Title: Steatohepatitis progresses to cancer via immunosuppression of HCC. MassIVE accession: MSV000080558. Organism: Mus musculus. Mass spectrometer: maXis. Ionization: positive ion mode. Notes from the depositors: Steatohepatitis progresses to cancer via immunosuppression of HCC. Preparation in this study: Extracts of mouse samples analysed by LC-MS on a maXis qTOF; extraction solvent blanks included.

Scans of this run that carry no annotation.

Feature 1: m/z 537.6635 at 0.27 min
(112.897 25)
(147.115 64)
(164.931 100)
(165.988 20)
(169.100 27)
(169.988 45)
(178.065 19)
(179.059 14)
(180.906 25)
(185.069 30)
(185.963 14)
(186.913 38)
(191.042 34)
(191.078 46)
(198.882 19)
(200.041 16)
(204.922 16)
(207.047 14)
(214.010 20)
(266.880 14)
(289.943 18)
(355.947 17)

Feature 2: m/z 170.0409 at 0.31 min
(103.013 2)
(109.028 4)
(121.848 1)
(124.033 1)
(124.088 2)
(125.989 2)
(127.998 1)
(137.038 2)
(143.998 4)
(147.024 2)
(148.976 2)
(151.048 16)
(151.083 2)
(152.028 31)
(153.028 5)
(154.021 1)
(164.021 2)
(170.037 100)

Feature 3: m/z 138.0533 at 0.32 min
(98.954 1)
(98.977 1)
(101.109 2)
(114.027 1)
(118.920 1)
(121.042 2)
(138.053 100)

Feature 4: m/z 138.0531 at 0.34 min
(95.059 1)
(98.975 2)
(121.042 5)
(134.997 3)
(138.053 100)

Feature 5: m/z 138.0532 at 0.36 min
(76.039 2)
(84.077 2)
(85.052 2)
(95.060 3)
(98.965 2)
(112.059 1)
(116.083 2)
(121.018 2)
(121.039 11)
(121.062 2)
(127.965 3)
(138.053 100)

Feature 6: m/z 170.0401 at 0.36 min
(81.033 5)
(84.960 27)
(87.960 5)
(106.962 5)
(109.030 11)
(111.092 5)
(120.027 5)
(137.043 5)
(143.996 15)
(148.977 7)
(151.050 14)
(152.031 53)
(152.055 5)
(153.054 6)
(153.073 7)
(154.087 6)
(161.097 5)
(162.007 6)
(162.076 6)
(165.032 10)
(167.031 8)
(170.040 100)

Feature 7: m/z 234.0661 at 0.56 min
(78.916 8)
(84.049 13)
(84.960 17)
(86.097 100)
(98.978 18)
(128.054 12)
(132.101 19)
(152.016 9)
(158.928 8)
(174.059 8)
(189.013 8)
(189.041 8)
(191.085 13)
(204.016 10)
(214.069 10)
(215.104 8)
(215.141 20)
(216.050 15)
(218.015 9)
(222.952 14)
(224.084 16)
(234.066 42)

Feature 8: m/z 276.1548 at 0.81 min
(84.043 57)
(86.099 31)
(127.039 51)
(129.101 59)
(130.052 100)
(131.084 34)
(132.103 39)
(141.102 28)
(143.116 31)
(148.059 38)
(150.021 38)
(159.074 47)
(163.074 31)
(171.114 37)
(175.119 31)
(184.100 26)
(186.125 37)
(187.106 26)
(215.046 28)
(217.065 26)
(258.141 72)
(259.093 100)

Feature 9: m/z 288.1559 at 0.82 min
(86.098 63)
(101.072 29)
(102.055 34)
(110.072 26)
(115.010 29)
(116.072 36)
(118.087 28)
(130.052 49)
(138.024 24)
(157.133 60)
(160.107 57)
(171.111 30)
(173.057 52)
(183.029 29)
(187.108 73)
(189.016 27)
(192.064 26)
(197.131 33)
(212.098 27)
(230.101 70)
(267.172 30)
(288.154 100)

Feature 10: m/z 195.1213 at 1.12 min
(84.045 12)
(84.078 50)
(86.096 100)
(106.064 11)
(122.999 8)
(127.082 8)
(128.045 11)
(129.099 35)
(130.086 29)
(139.956 15)
(147.114 39)
(150.093 49)
(150.122 10)
(155.975 20)
(156.019 9)
(167.101 11)
(171.066 9)
(172.989 8)
(173.986 16)
(177.116 10)
(178.086 19)
(186.115 11)

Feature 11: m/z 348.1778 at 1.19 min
(86.094 32)
(102.053 29)
(127.049 35)
(129.101 33)
(130.051 46)
(166.089 43)
(172.072 45)
(173.074 36)
(175.112 40)
(201.126 50)
(215.139 66)
(216.141 29)
(229.121 53)
(231.097 73)
(235.092 38)
(241.082 33)
(243.132 33)
(328.138 30)
(329.142 36)
(346.097 30)
(346.171 29)
(348.183 100)

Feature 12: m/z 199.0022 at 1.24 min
(116.971 12)
(118.950 13)
(118.967 13)
(120.923 14)
(126.968 12)
(131.990 14)
(134.955 18)
(152.969 15)
(155.123 12)
(157.973 32)
(158.963 19)
(170.976 14)
(173.983 14)
(175.118 30)
(175.987 100)
(177.007 14)
(181.117 14)
(186.073 17)
(187.071 13)
(191.104 14)
(193.969 14)
(197.045 14)
